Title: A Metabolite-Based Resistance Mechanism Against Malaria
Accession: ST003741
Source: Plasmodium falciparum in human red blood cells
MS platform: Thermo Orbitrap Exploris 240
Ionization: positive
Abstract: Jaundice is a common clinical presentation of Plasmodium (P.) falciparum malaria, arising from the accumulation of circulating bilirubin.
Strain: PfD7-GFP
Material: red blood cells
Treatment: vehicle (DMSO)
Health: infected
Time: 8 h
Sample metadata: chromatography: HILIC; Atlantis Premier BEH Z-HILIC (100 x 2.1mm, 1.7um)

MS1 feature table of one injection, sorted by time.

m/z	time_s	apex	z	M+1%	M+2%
138.1137	825	1.6e5	-	-	-
891.6459	825	1.3e5	-	-	-
842.3865	825	1.2e5	-	-	-
265.1866	825	1.2e5	-	-	-
321.1062	825	1.1e5	-	-	-
843.4999	825	9.6e4	-	-	-
156.0764	825	8.7e4	-	-	-
129.1384	825	8.4e4	-	-	-
218.1859	825	7.9e4	-	-	-
482.4043	825	7.6e4	-	-	-
844.6066	825	7.2e4	-	-	-
844.3282	825	6.9e4	3	81	-
759.4005	826	1.4e5	-	-	-
891.1182	826	1.3e5	-	-	-
838.8871	826	1.1e5	-	-	-
838.8314	826	1.1e5	-	-	-
891.2920	826	7.5e4	-	-	-
155.0788	826	7.5e4	-	-	-
177.0607	826	7.5e4	-	-	-
316.1626	826	7.1e4	-	-	-
891.0004	827	3.7e5	-	-	-
799.1575	827	1.2e5	-	-	-
721.0484	827	6.8e4	-	-	-
796.2100	828	1.8e5	-	-	-
797.5277	828	1.2e5	-	-	-
888.1748	828	1.1e5	-	-	-
896.5263	828	7.3e4	-	-	-
893.0563	828	7.1e4	-	-	-
888.0563	829	8.4e4	-	-	-
798.3671	829	7.6e4	-	-	-
194.1171	831	3.4e5	-	-	-
721.3349	832	1.0e5	-	-	-
374.3007	832	8.1e4	-	-	-
347.1667	835	1.0e5	-	-	-
194.1171	836	3.0e5	-	-	-
842.4443	837	8.1e4	-	-	-
840.6658	837	7.6e4	-	-	-
850.2239	837	6.7e4	-	-	-
335.1920	838	2.5e5	-	-	-
896.8194	838	8.1e4	-	-	-
891.7637	839	7.3e4	-	-	-
799.0529	839	6.8e4	-	-	-
759.4516	840	9.8e4	-	-	-
840.8316	840	7.0e4	-	-	-
889.9407	840	6.8e4	-	-	-
798.5270	840	6.8e4	-	-	-
889.1158	840	6.6e4	-	-	-
841.7229	841	2.5e5	-	-	-
324.0586	841	1.9e5	-	-	-
721.4308	841	1.0e5	-	-	-
757.7020	841	9.9e4	-	-	-
759.5016	841	9.7e4	-	-	-
469.0488	841	8.4e4	-	-	-
842.9991	841	7.5e4	-	-	-
346.0404	841	6.5e4	-	-	-
796.2630	842	1.7e5	-	-	-
799.4217	842	1.5e5	-	-	-
841.9997	842	1.4e5	3	88	-
796.4734	842	1.2e5	-	-	-
797.9488	842	1.1e5	-	-	-
846.7757	842	1.1e5	-	-	-
838.9977	842	8.8e4	-	-	-
800.0486	842	8.8e4	-	-	-
799.2111	843	2.4e5	-	-	-
799.3167	843	2.0e5	-	-	-
799.3691	843	1.9e5	-	-	-
759.3001	843	1.5e5	-	-	-
889.8804	843	1.4e5	-	-	-
757.0509	843	1.3e5	-	-	-
799.4748	843	1.3e5	-	-	-
759.5518	843	1.3e5	-	-	-
796.3682	843	1.2e5	-	-	-
894.0541	843	1.1e5	-	-	-
889.6454	843	1.0e5	-	-	-
842.5543	843	9.7e4	-	-	-
757.0001	843	9.2e4	-	-	-
894.1700	843	9.2e4	-	-	-
794.5779	843	9.1e4	-	-	-
896.7039	843	8.8e4	-	-	-
891.6464	843	8.7e4	-	-	-
838.1088	843	7.5e4	-	-	-
797.5813	843	6.6e4	-	-	-
805.4766	843	6.5e4	-	-	-
757.3512	844	4.4e5	-	-	-
896.4085	844	1.5e5	-	-	-
721.0961	844	1.5e5	-	-	-
798.2098	844	1.1e5	-	-	-
798.0530	844	1.1e5	-	-	-
891.2952	844	1.1e5	-	-	-
798.1056	844	8.6e4	-	-	-
759.6518	844	7.9e4	-	-	-
839.6638	844	7.6e4	-	-	-
795.3146	844	6.5e4	-	-	-
757.4015	845	3.6e5	-	-	-
757.4516	845	3.2e5	-	-	-
838.0521	845	1.5e5	1	70	-
888.9393	845	1.2e5	-	-	-
842.2769	845	1.1e5	-	-	-
794.8932	845	1.1e5	-	-	-
891.8808	845	1.0e5	-	-	-
838.2201	845	8.1e4	-	-	-
723.3839	845	8.0e4	-	-	-
885.5768	845	7.9e4	-	-	-
844.2727	845	7.7e4	2	82	-
891.4704	845	7.5e4	-	-	-
804.4150	845	7.4e4	-	-	-
805.5804	845	7.3e4	-	-	-
759.6025	845	6.9e4	-	-	-
858.1145	845	6.9e4	-	-	-
797.4753	846	1.7e5	-	-	-
842.1656	846	1.5e5	-	-	-
846.8308	846	1.4e5	-	-	-
888.1136	846	1.1e5	-	-	-
802.2079	846	1.1e5	-	-	-
797.8420	846	1.1e5	-	-	-
206.0549	846	9.8e4	-	-	-
887.3499	846	9.5e4	-	-	-
850.4461	846	8.6e4	-	-	-
891.7040	846	8.6e4	-	-	-
838.3284	846	8.0e4	-	-	-
613.1581	846	7.7e4	-	-	-
893.5282	846	6.6e4	-	-	-
194.1172	847	3.0e5	-	-	-
759.3513	847	2.1e5	-	-	-
794.3152	847	8.5e4	-	-	-
838.1658	847	7.8e4	-	-	-
837.2187	847	6.8e4	-	-	-
889.5265	847	6.6e4	-	-	-
74.0978	847	9.3e4	-	-	-
893.9942	847	9.1e4	-	-	-
688.4108	847	7.9e4	-	-	-
850.3361	847	7.5e4	-	-	-
779.4266	847	7.3e4	-	-	-
850.6131	847	6.9e4	-	-	-
890.3510	848	1.2e5	-	-	-
608.0878	849	4.4e5	1	20	-
844.5505	849	1.6e5	-	-	-
842.6097	849	1.3e5	-	-	-
625.1143	849	8.7e4	-	-	-
630.0699	849	8.4e4	-	-	-
843.3312	849	7.7e4	-	-	-
204.0862	850	6.9e4	-	-	-
375.3211	851	1.4e5	-	-	-
887.5258	851	7.0e4	-	-	-
319.1606	852	2.6e5	-	-	-
843.2199	852	9.4e4	-	-	-
802.4191	852	8.9e4	-	-	-
893.1754	853	1.4e5	-	-	-
800.1553	853	1.1e5	-	-	-
896.9379	853	9.0e4	-	-	-
805.8438	853	8.6e4	-	-	-
892.2318	853	7.9e4	-	-	-
839.3869	853	7.3e4	-	-	-
846.7188	854	2.0e5	-	-	-
797.5280	854	1.7e5	-	-	-
893.9362	854	9.3e4	-	-	-
800.3127	854	6.6e4	-	-	-
842.8324	855	1.2e5	-	-	-
794.6296	855	9.8e4	-	-	-
896.8785	855	8.5e4	-	-	-
887.2907	855	8.2e4	-	-	-
794.9974	855	7.5e4	-	-	-
756.6497	855	6.7e4	-	-	-
794.8932	856	1.3e5	-	-	-
893.4103	856	1.0e5	-	-	-
802.3656	856	8.1e4	-	-	-
894.1719	856	8.0e4	-	-	-
441.1100	856	7.8e4	-	-	-
886.4665	856	7.5e4	-	-	-
837.8857	856	7.3e4	-	-	-
887.2301	856	7.0e4	-	-	-
795.3657	856	6.5e4	-	-	-
262.1393	857	1.4e5	-	-	-
844.1638	857	1.1e5	-	-	-
797.5806	857	1.1e5	-	-	-
844.7168	857	9.7e4	-	-	-
838.1111	857	8.3e4	-	-	-
204.1338	858	2.8e5	-	-	-
844.2731	858	1.3e5	-	-	-
887.4681	858	1.0e5	-	-	-
839.6649	858	1.0e5	-	-	-
887.4077	858	9.6e4	-	-	-
756.4983	858	8.8e4	-	-	-
893.5867	858	7.0e4	-	-	-
839.1098	859	1.3e5	2	61	-
850.5022	859	8.6e4	-	-	-
891.8810	859	8.4e4	-	-	-
804.2601	859	7.1e4	-	-	-
798.1569	859	1.3e5	-	-	-
840.7760	859	6.9e4	-	-	-
891.4104	860	7.7e4	-	-	-
841.7789	861	2.7e5	-	-	-
838.7199	861	1.5e5	-	-	-
800.1023	861	1.1e5	-	-	-
723.3352	861	8.5e4	-	-	-
802.2108	861	8.0e4	-	-	-
779.5165	861	7.9e4	-	-	-
840.4993	862	2.6e5	-	-	-
480.2607	862	1.8e5	-	-	-
841.9444	862	1.3e5	-	-	-
759.1999	862	1.2e5	-	-	-
838.1081	862	9.9e4	-	-	-
839.4983	862	9.2e4	-	-	-
888.9968	862	9.0e4	-	-	-
800.2095	862	7.5e4	-	-	-
896.2890	862	6.6e4	-	-	-
799.0523	863	2.0e5	1	35	-
843.9441	863	1.7e5	-	-	-
799.5280	863	1.5e5	-	-	-
796.0520	863	1.5e5	-	-	-
893.7602	863	1.2e5	-	-	-
799.9436	863	1.1e5	-	-	-
850.3912	863	1.1e5	-	-	-
857.6683	863	8.0e4	-	-	-
813.1088	863	6.6e4	-	-	-
842.6666	864	1.3e5	-	-	-
891.3514	864	1.0e5	-	-	-
838.5517	864	8.8e4	-	-	-
779.6997	864	8.8e4	-	-	-
798.0007	864	8.7e4	-	-	-
836.3283	864	8.7e4	1	79	-
842.1659	865	2.8e5	-	-	-
721.2871	865	2.8e5	-	-	-
889.7628	865	2.1e5	-	-	-
850.2249	865	1.9e5	-	-	-
805.5823	865	1.4e5	-	-	-
894.2316	865	1.2e5	-	-	-
892.8796	865	1.1e5	-	-	-
891.7043	865	1.0e5	-	-	-
794.5782	865	1.0e5	-	-	-
756.5517	865	9.4e4	-	-	-
887.9376	865	9.2e4	-	-	-
805.6348	865	8.1e4	-	-	-
799.5793	866	2.2e5	-	-	-
721.1440	866	1.8e5	3	104	-
718.0106	866	1.7e5	-	-	-
687.0813	866	1.4e5	-	-	-
850.4476	866	1.2e5	-	-	-
261.0366	866	1.1e5	-	-	-
889.1759	866	9.7e4	-	-	-
892.2912	866	9.7e4	-	-	-
888.8821	866	9.3e4	-	-	-
225.0155	866	7.5e4	-	-	-
756.2473	866	7.5e4	-	-	-
480.7620	866	7.3e4	-	-	-
896.8792	866	7.1e4	-	-	-
844.3843	867	1.6e5	-	-	-
234.1444	867	1.6e5	-	-	-
858.1698	867	1.1e5	-	-	-
843.0546	867	1.0e5	-	-	-
793.9443	867	9.3e4	-	-	-
794.0509	867	8.9e4	-	-	-
843.4987	868	2.8e5	-	-	-
893.1159	868	2.0e5	-	-	-
890.0580	868	1.5e5	-	-	-
894.1690	868	1.3e5	-	-	-
802.4187	868	1.3e5	-	-	-
798.3679	868	1.0e5	-	-	-
888.3507	868	1.0e5	-	-	-
893.4685	868	9.9e4	-	-	-
891.1767	869	3.0e5	-	-	-
799.2640	869	2.9e5	1	41	-
794.7876	869	1.8e5	-	-	-
794.6827	869	1.7e5	-	-	-
846.6074	869	1.6e5	-	-	-
844.1620	869	1.5e5	-	-	-
840.7788	869	1.4e5	-	-	-
844.2189	869	1.3e5	-	-	-
839.4424	869	1.3e5	-	-	-
798.3160	869	1.3e5	-	-	-
896.7604	869	1.3e5	-	-	-
795.4201	869	1.1e5	-	-	-
799.7865	869	1.0e5	-	-	-
888.7617	869	9.2e4	-	-	-
759.6521	869	8.7e4	-	-	-
798.4714	869	8.4e4	-	-	-
840.9444	870	2.6e5	-	-	-
759.3510	870	2.2e5	-	-	-
888.2323	870	1.9e5	-	-	-
797.8954	870	1.6e5	-	-	-
843.2752	870	1.4e5	-	-	-
843.3870	870	1.4e5	-	-	-
896.8197	870	1.2e5	-	-	-
805.4758	870	1.1e5	-	-	-
758.3012	870	1.0e5	-	-	-
756.4510	870	9.7e4	-	-	-
779.4262	870	9.3e4	-	-	-
779.6083	870	9.0e4	-	-	-
278.0631	870	8.2e4	-	-	-
890.1762	870	6.5e4	-	-	-
893.2353	870	2.4e5	-	-	-
890.3522	870	1.6e5	-	-	-
842.6653	870	1.5e5	2	64	-
893.5286	870	1.2e5	-	-	-
891.8224	870	1.1e5	-	-	-
688.5476	870	1.0e5	-	-	-
844.7739	870	9.2e4	-	-	-
756.2998	870	8.5e4	-	-	-
888.6449	870	7.6e4	-	-	-
759.1991	870	7.5e4	-	-	-
844.4964	871	1.9e5	-	-	-
590.8136	871	1.3e5	-	-	-
797.8422	871	1.2e5	-	-	-
797.5799	871	1.2e5	-	-	-
837.9411	871	1.2e5	-	-	-
794.2602	871	1.1e5	-	-	-
800.3149	871	1.0e5	-	-	-
331.1471	871	8.9e4	-	-	-
796.1577	872	2.0e5	-	-	-
721.5261	872	1.4e5	-	-	-
723.2881	872	1.3e5	-	-	-
858.3372	872	1.3e5	-	-	-
802.4709	872	1.3e5	-	-	-
813.0570	872	1.2e5	-	-	-
839.7215	872	1.1e5	2	154	-
839.5542	872	1.1e5	-	-	-
896.9368	872	8.2e4	-	-	-
838.1079	872	8.0e4	-	-	-
896.8783	872	6.8e4	-	-	-
844.6069	873	1.9e5	-	-	-
837.9968	873	1.3e5	3	85	-
844.0541	873	1.3e5	-	-	-
802.3660	873	1.1e5	-	-	-
849.2742	873	1.1e5	-	-	-
857.7693	873	1.0e5	-	-	-
850.1128	873	9.8e4	-	-	-
796.5785	873	8.2e4	-	-	-
842.4993	874	1.9e5	-	-	-
891.7051	874	1.9e5	-	-	-
888.1153	874	1.5e5	-	-	-
799.7354	874	1.3e5	-	-	-
838.2759	874	1.3e5	-	-	-
796.6826	874	1.2e5	-	-	-
839.6081	874	1.1e5	-	-	-
891.4693	874	9.7e4	-	-	-
888.4677	874	8.8e4	-	-	-
887.5270	874	8.4e4	-	-	-
779.8825	874	7.5e4	-	-	-
798.9990	875	1.3e5	-	-	-
128.0703	875	8.5e4	-	-	-
757.0506	876	2.3e5	-	-	-
889.6462	876	1.9e5	-	-	-
799.8904	876	1.5e5	-	-	-
802.2602	876	1.3e5	-	-	-
886.4078	876	9.9e4	-	-	-
688.3649	876	6.6e4	-	-	-
843.7228	877	2.7e5	-	-	-
846.8301	877	2.4e5	-	-	-
888.3504	877	1.8e5	-	-	-
799.9985	877	1.2e5	-	-	-
798.4228	877	1.1e5	-	-	-
756.5495	877	1.0e5	-	-	-
794.9455	877	9.3e4	-	-	-
591.3153	877	6.8e4	-	-	-
802.2084	878	2.1e5	-	-	-
798.2626	878	1.8e5	-	-	-
797.8952	878	1.0e5	-	-	-
857.8711	878	8.0e4	-	-	-
798.6314	878	7.7e4	-	-	-
139.9876	878	7.0e4	-	-	-
840.1079	879	1.9e5	-	-	-
800.2081	879	1.2e5	-	-	-
797.7374	879	1.1e5	-	-	-
850.1679	879	1.0e5	-	-	-
837.1048	879	9.7e4	-	-	-
896.3472	879	9.3e4	-	-	-
845.0498	879	9.2e4	-	-	-
842.3314	880	2.1e5	-	-	-
688.5922	880	1.5e5	-	-	-
74.0599	880	1.4e5	-	-	-
899.1719	880	9.9e4	-	-	-
755.0981	880	9.2e4	-	-	-
886.6448	880	9.2e4	-	-	-
234.1808	880	8.7e4	-	-	-
890.1751	880	7.8e4	-	-	-
849.8828	880	6.7e4	-	-	-
841.7787	881	2.5e5	-	-	-
887.9971	881	1.9e5	1	43	-
234.1444	881	1.4e5	-	-	-
721.0492	881	1.3e5	-	-	-
887.3495	881	1.0e5	-	-	-
893.6433	881	7.7e4	-	-	-
849.7712	881	7.3e4	-	-	-
124.0390	882	1.1e5	-	-	-
892.4103	882	1.0e5	-	-	-
813.2142	882	9.5e4	-	-	-
837.8859	882	8.7e4	-	-	-
842.5549	882	2.2e5	-	-	-
893.0564	882	2.1e5	-	-	-
842.7218	882	1.3e5	-	-	-
723.2873	882	1.1e5	-	-	-
885.6316	882	9.7e4	-	-	-
841.8334	883	2.0e5	-	-	-
759.6510	883	1.1e5	-	-	-
893.5873	883	9.1e4	-	-	-
795.9984	883	9.1e4	-	-	-
805.5290	883	8.9e4	-	-	-
858.4475	883	8.1e4	-	-	-
844.8290	884	2.1e5	-	-	-
894.1716	884	1.5e5	-	-	-
